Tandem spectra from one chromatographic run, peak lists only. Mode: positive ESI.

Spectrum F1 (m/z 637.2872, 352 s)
192.1012|7
207.1132|7
209.1267|7
257.1271|6
288.1481|7
301.1556|100
302.1589|21
303.1370|10
329.1523|9
429.1696|30
430.1713|6
431.1811|25
635.3642|6
637.2876|52

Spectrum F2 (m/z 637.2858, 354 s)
140.0687|8
180.1014|8
257.1306|8
275.1375|9
289.1558|8
301.1561|100
302.1618|24
303.1335|21
329.1468|11
429.1657|13
430.1635|7
431.1874|16
635.3730|9
637.2858|67

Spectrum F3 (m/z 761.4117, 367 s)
299.1398|46
301.1557|100
302.1575|20
303.1696|67
304.1750|16
332.1867|60
357.2810|18
453.2383|18
455.2556|15
471.2500|17
618.3170|49
619.3254|25
620.3279|18
745.4173|17

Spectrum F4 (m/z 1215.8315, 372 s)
435.2504|14
436.2516|3
437.2628|5
805.5298|5
819.5075|8
820.5110|8
821.5237|83
822.5267|48
823.5387|100
824.5424|51
825.5439|19
826.5405|5
827.5403|4
828.5447|3

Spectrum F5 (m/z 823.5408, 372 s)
355.2654|30
373.2765|32
413.2648|23
429.2365|23
431.2444|15
435.2501|95
436.2532|21
465.2546|26
624.3672|14
805.5243|21
806.5247|14
820.5118|16
821.5232|100
823.5387|48

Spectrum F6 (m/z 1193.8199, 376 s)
413.2671|100
414.2707|25
415.2737|4
431.2776|3
803.5421|10
804.5463|6

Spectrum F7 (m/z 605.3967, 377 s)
309.2596|36
355.2631|54
392.2471|58
392.7474|41
401.2516|100
401.7541|63
402.2548|18
409.2495|32
410.2579|59
410.7554|23
424.3426|55
425.3469|18
447.2428|35
605.3956|21

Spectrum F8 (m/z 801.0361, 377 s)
411.2510|35
412.2540|9
413.2668|100
414.2702|22
415.2742|3
431.2763|3

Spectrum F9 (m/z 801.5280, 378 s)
411.2512|100
412.2538|26
413.2655|24
414.2695|6

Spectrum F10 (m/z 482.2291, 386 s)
149.0973|17
299.1389|43
300.1443|12
301.1519|14
343.1303|19
394.1724|10
407.1904|8
408.1925|19
409.1968|10
422.2059|15
423.2182|8
467.2054|91
468.2085|40
482.2283|100

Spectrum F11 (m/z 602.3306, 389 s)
140.0703|11
152.0716|8
170.0832|8
188.0918|45
189.0972|7
206.1017|14
220.0366|11
294.0733|5
299.2587|100
300.2596|16
500.2769|11
518.2888|33
519.2932|8
522.3826|5

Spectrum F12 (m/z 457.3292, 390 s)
105.0686|7
123.0439|7
131.0852|9
133.1001|9
135.1178|11
147.1174|10
159.1160|10
173.1326|8
285.2458|9
298.2722|7
299.2576|7
413.2682|10
441.3400|8
457.3297|100

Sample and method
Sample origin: Homo sapiens
MS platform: maXis
Study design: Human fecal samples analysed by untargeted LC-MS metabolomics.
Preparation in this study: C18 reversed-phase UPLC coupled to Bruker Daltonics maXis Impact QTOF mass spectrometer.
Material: feces
Method: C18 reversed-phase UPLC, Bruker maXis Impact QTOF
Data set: ONR - Human- QTOF
